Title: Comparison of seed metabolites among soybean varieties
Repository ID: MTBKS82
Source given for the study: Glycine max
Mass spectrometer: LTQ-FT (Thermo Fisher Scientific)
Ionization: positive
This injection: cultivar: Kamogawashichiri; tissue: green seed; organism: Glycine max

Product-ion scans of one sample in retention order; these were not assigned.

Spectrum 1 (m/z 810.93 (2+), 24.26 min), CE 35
665.82	11
666.54	9
680.06	54
681.08	13
722.69	17
736.61	100
737.61	19
788.12	12
1164.57	24
1165.59	12

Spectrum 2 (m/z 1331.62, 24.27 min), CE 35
437.34	27
581.36	16
599.32	18
631.18	53
775.24	26
1023.19	87
1169.07	19
1185.18	100
1245.84	18
1301.48	25

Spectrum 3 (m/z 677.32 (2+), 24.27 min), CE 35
378.47	28
394.57	25
603.48	28
604.17	62
641.14	100
660.41	30
859.87	58
975.20	93
1029.06	28
1065.91	50

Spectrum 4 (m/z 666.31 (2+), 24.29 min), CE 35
406.24	8
415.01	20
469.09	35
503.10	40
512.03	13
593.20	100
847.16	43
937.29	11
1023.12	31
1024.13	11

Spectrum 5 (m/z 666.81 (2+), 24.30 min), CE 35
415.34	23
469.24	43
503.08	35
584.86	19
593.05	100
593.67	35
847.10	41
937.07	15
1023.15	47
1024.09	22

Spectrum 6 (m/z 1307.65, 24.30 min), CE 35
1156.65	26
1172.07	33
1226.05	28
1234.99	34
1245.04	100
1262.59	28
1276.69	26
1280.80	57
1284.65	30
1288.89	29

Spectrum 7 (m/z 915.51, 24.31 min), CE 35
421.48	68
439.32	100
457.10	28
571.31	25
579.37	23
589.14	15
597.46	32
615.25	99
632.84	16
765.01	28

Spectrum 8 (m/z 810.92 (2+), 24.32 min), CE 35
666.10	20
680.05	59
680.97	11
722.64	15
736.62	100
737.67	19
788.03	12
1065.62	8
1164.57	18
1165.49	12

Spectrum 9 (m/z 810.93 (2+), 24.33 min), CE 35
666.08	16
680.13	56
681.21	14
722.40	11
723.12	11
736.62	100
737.55	25
788.42	20
1164.59	20
1165.58	16

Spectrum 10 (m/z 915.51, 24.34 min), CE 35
421.28	72
423.40	16
439.43	100
457.22	42
571.40	16
579.46	22
589.11	15
597.30	78
615.35	83
764.99	49

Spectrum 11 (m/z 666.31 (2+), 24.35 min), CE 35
415.23	34
459.91	22
469.15	100
503.15	36
593.03	73
635.14	26
775.23	40
847.30	45
937.04	34
1023.26	64

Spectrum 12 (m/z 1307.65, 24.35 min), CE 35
1049.26	27
1123.64	26
1130.08	28
1200.89	54
1207.63	41
1215.82	31
1232.96	32
1245.21	100
1246.10	31
1283.31	48

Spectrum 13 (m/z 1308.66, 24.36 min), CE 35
441.45	46
1083.71	48
1212.40	47
1216.14	82
1226.32	90
1244.83	89
1245.93	99
1264.25	100
1277.15	75
1286.67	43

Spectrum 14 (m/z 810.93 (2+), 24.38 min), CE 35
666.59	11
680.13	55
681.07	15
722.60	16
736.62	100
737.53	18
788.07	13
1065.57	9
1164.59	18
1165.57	16

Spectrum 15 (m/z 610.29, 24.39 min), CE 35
195.20	12
365.18	11
368.22	11
397.22	100
398.32	28
436.16	12
448.29	92
449.32	21
577.29	23
578.37	9

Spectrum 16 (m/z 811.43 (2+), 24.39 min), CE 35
666.08	26
680.07	96
681.13	25
736.39	100
737.01	86
737.66	33
788.13	34
1065.49	15
1164.65	31
1165.63	20

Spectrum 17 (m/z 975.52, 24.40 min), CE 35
437.38	43
455.04	48
473.14	61
613.35	61
630.81	40
631.48	15
648.90	67
829.19	100
909.47	18
948.22	22

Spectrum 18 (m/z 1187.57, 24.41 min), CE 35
403.32	40
439.39	39
565.39	46
583.19	100
601.14	62
777.17	40
849.32	35
874.63	17
1024.87	62
1139.28	27

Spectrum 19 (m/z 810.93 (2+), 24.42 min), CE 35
666.43	11
680.06	59
681.17	13
722.69	19
736.63	100
737.54	19
788.13	19
1164.64	17
1165.62	11
1221.65	10

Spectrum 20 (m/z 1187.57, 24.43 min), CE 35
535.30	25
583.03	33
601.13	67
615.33	25
741.06	51
925.67	18
1012.76	24
1024.81	100
1082.70	20
1087.78	24

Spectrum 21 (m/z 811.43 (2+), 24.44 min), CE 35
666.63	12
679.89	32
680.54	28
722.66	15
736.61	100
737.59	22
787.94	11
788.58	11
1164.59	19
1165.56	10

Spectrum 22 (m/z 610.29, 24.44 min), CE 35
195.08	16
365.23	13
368.40	8
397.21	100
398.30	22
436.24	12
448.26	91
449.28	23
577.37	23
578.35	9

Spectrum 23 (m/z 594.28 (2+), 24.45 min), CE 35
248.97	25
373.11	42
379.93	26
381.19	100
382.21	45
461.08	69
513.21	35
576.12	27
601.00	23
745.13	26

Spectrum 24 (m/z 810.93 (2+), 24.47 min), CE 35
666.59	22
679.89	71
680.58	69
722.70	36
736.33	100
736.99	88
737.65	27
788.24	38
1164.57	38
1165.55	19

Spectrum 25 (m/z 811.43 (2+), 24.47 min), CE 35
666.14	16
680.10	51
681.10	12
722.66	15
736.63	100
737.62	23
788.19	17
1164.62	16
1165.59	14
1221.59	9

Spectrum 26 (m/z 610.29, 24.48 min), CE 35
195.05	14
365.27	12
368.20	11
397.25	100
398.27	21
436.21	13
448.28	96
449.31	21
577.37	24
578.37	8

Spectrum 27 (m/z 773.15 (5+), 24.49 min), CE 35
753.55	16
754.36	4
895.21	4
905.02	6
929.29	12
930.10	23
936.96	4
938.73	4
941.56	100
942.28	39

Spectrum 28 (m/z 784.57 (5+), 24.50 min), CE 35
742.17	5
765.04	12
919.14	8
938.24	6
943.76	18
944.54	9
948.93	8
952.13	17
955.91	100
956.71	50

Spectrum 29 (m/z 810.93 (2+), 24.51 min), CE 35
666.12	23
680.07	83
681.01	15
722.40	16
723.07	17
736.45	100
737.10	76
788.18	27
1164.59	24
1165.58	16

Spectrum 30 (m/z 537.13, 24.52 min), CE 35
181.04	100
321.16	30
338.56	6
339.23	10
397.14	17
414.95	5
477.09	8
517.57	5
518.28	10
518.97	80
